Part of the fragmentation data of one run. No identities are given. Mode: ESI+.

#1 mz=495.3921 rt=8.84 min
mass/charge,int
87.043,5
98.983,100
267.169,17
435.357,23

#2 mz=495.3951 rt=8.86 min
mass/charge,int
89.057,5
98.983,100
116.992,6
206.111,4
267.172,19
435.356,14
436.370,5
457.336,7

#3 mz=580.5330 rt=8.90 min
mass/charge,int
81.029,10
87.042,9
97.097,8
117.089,11
198.907,9
252.267,20
253.264,10
264.269,100
265.267,17
282.283,17
423.372,9
544.505,10
559.489,8
562.518,81
563.525,45
564.533,66
577.406,8
578.501,12

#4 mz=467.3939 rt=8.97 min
mass/charge,int
98.982,100
121.100,40
146.106,53
147.119,53
151.145,94
177.111,42
184.179,61
195.120,45
206.196,45
225.065,60
271.269,53
289.145,52
299.947,42
315.290,48
407.369,76
408.362,53
465.411,47
465.511,61

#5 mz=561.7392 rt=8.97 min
mass/charge,int
89.061,11
117.089,25
124.085,59
146.111,8
175.130,12
220.979,8
274.198,9
281.300,12
282.278,100
299.304,17
309.322,11
310.310,90
311.313,20
327.336,23
387.231,9
503.331,8
515.318,9
559.384,53

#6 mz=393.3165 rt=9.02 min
mass/charge,int
89.063,6
97.063,3
121.101,4
125.128,4
135.112,4
195.116,3
209.122,4
216.136,4
241.160,6
251.176,12
253.156,11
259.209,5
268.182,23
269.188,9
284.245,6
379.321,5
391.178,7
393.312,100

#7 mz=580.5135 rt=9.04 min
mass/charge,int
81.028,11
89.057,19
101.094,10
117.088,17
133.084,15
175.130,7
244.163,8
266.294,8
284.293,14
299.298,7
310.303,6
322.216,6
445.274,8
548.534,7
563.475,7
566.560,12
577.461,9
580.512,100

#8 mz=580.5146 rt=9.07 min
mass/charge,int
85.099,4
86.101,4
87.045,5
89.059,14
101.095,5
117.090,9
177.114,5
186.123,7
189.146,6
238.148,3
548.541,4
563.495,13
564.495,3
564.552,3
566.555,7
577.448,5
578.452,4
580.514,100

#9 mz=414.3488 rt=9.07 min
mass/charge,int
111.043,5
123.079,7
136.088,8
150.064,17
150.880,6
151.075,92
152.084,5
177.087,7
178.074,5
190.906,8
191.108,33
203.099,7
217.098,5
303.248,6
327.205,5
409.133,6
412.355,9
414.350,100

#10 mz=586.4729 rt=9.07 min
mass/charge,int
87.045,4
117.090,9
153.091,5
266.274,5
267.289,5
284.289,9
285.303,8
475.295,6
548.542,7
548.561,7
549.547,5
566.555,7
567.553,5
582.897,7
583.366,4
583.556,4
584.475,4
586.474,100

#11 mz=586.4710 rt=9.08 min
mass/charge,int
81.030,6
99.082,6
117.088,10
175.131,13
186.121,12
282.241,7
284.295,12
416.972,5
565.539,14
566.551,21
571.483,6
582.735,6
583.068,5
583.415,9
583.464,6
583.536,9
584.556,12
586.474,100

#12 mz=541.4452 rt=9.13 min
mass/charge,int
87.043,2
119.973,2
138.057,2
282.283,3
283.282,3
384.264,2
524.503,4
525.488,2
533.987,2
538.377,3
538.485,2
538.541,3
538.880,11
539.384,5
539.428,3
539.539,2
539.889,2
541.445,100

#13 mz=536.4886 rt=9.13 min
mass/charge,int
89.059,21
145.117,15
151.074,9
189.143,9
198.908,23
199.907,9
262.250,11
282.280,48
283.276,9
295.213,11
299.315,8
313.314,8
463.387,13
479.339,9
519.467,19
521.480,9
533.415,8
536.489,100

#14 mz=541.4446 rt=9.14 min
mass/charge,int
83.084,3
141.165,2
203.152,2
252.266,3
254.249,2
284.918,2
300.920,2
371.166,2
522.484,4
523.492,2
524.518,3
538.380,12
538.482,3
538.877,10
539.380,3
539.433,4
539.534,3
541.444,100

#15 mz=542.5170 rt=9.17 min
mass/charge,int
121.098,18
174.117,14
252.265,31
256.258,30
270.255,12
270.278,12
283.281,15
311.292,35
330.719,12
341.182,11
471.135,12
521.461,12
524.507,60
525.510,23
539.424,15
540.419,18
540.532,25
542.513,100

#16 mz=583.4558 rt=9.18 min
mass/charge,int
81.032,7
101.090,4
115.071,4
117.090,7
175.129,6
186.123,8
215.143,7
228.815,3
243.123,4
273.183,4
283.260,4
294.113,3
323.222,3
406.335,3
429.295,3
580.543,4
581.555,4
583.453,100

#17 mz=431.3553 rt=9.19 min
mass/charge,int
98.983,100
116.996,7
165.087,22
175.113,4
177.091,8
191.109,5
205.121,5
429.300,8
429.372,44
431.352,14

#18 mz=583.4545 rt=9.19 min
mass/charge,int
117.089,2
157.097,2
186.122,2
207.991,2
215.136,2
240.839,2
244.162,2
247.792,2
247.833,2
282.230,3
282.283,2
291.216,2
331.725,2
564.533,2
580.247,2
580.525,4
581.409,5
583.452,100

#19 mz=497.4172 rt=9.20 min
mass/charge,int
81.066,4
85.099,4
86.102,5
87.042,5
98.983,92
145.091,4
252.191,4
267.175,17
270.275,7
435.357,6
457.340,13
458.341,7
458.379,5
480.480,7
494.355,9
494.566,26
495.569,20
497.418,100

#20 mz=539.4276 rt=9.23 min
mass/charge,int
109.098,3
117.090,4
143.049,3
225.043,3
245.225,4
250.255,3
254.262,3
282.275,21
283.278,7
284.289,5
312.301,3
453.007,3
478.258,3
524.514,7
528.965,4
537.253,4
537.540,12
539.430,100

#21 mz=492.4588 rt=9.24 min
mass/charge,int
82.101,8
89.058,16
98.983,100
133.083,8
139.074,8
187.033,17
212.208,9
238.146,7
267.172,9
303.177,9
365.164,9
367.348,11
432.322,8
435.357,19
453.332,43
475.438,15
476.417,13
492.457,25

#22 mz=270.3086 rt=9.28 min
mass/charge,int
85.099,100
99.116,41
227.138,30
254.243,30

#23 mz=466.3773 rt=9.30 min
mass/charge,int
100.985,47
242.285,48
267.137,35
283.170,48
284.234,47
302.049,43
305.177,40
335.307,35
387.203,47
410.322,55
425.246,38
430.380,40
431.388,35
463.374,48
463.408,40
464.093,48
464.307,52
466.381,100

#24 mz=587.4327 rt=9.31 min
mass/charge,int
117.092,70
145.098,31
146.111,100
156.082,34
166.125,33
173.115,36
175.131,65
185.129,31
187.064,37
264.269,31
273.191,32
366.269,47
367.267,36
391.351,30
475.187,31
524.037,40
585.358,37
585.469,57

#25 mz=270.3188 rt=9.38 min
mass/charge,int
99.117,100
137.950,61
148.089,86
251.197,82
255.126,75

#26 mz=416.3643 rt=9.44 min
mass/charge,int
119.083,4
150.066,11
151.074,98
152.079,17
164.084,5
165.092,5
177.090,13
191.106,42
205.117,4
416.364,100

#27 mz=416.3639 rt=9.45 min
mass/charge,int
119.085,4
122.073,5
150.066,13
151.074,100
152.080,9
163.112,5
177.090,15
191.105,19
192.110,6
416.364,96

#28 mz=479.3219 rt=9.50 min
mass/charge,int
98.983,100
124.935,11
167.072,9
267.173,28
268.172,7
311.298,6
417.374,5
431.351,5
435.356,7
479.322,91

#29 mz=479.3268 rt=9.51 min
mass/charge,int
98.984,96
113.057,5
138.064,5
190.098,5
228.236,6
267.169,13
271.052,7
431.361,12
435.358,11
436.366,7
441.360,7
459.058,7
460.286,7
465.374,5
474.004,5
476.487,6
477.351,5
479.322,100

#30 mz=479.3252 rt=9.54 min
mass/charge,int
98.983,100
100.986,5
142.947,12
199.126,4
267.172,9
309.108,6
311.135,9
363.065,5
431.355,4
435.355,8
436.361,6
477.181,6
477.244,4
479.322,88

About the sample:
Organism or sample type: Homo sapiens
Instrument: maXis
Study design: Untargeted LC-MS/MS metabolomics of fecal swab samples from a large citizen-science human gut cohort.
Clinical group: unhealthy (not otherwise specified)
Material: feces
Extract: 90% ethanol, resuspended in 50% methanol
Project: AmericanGut3K dataset
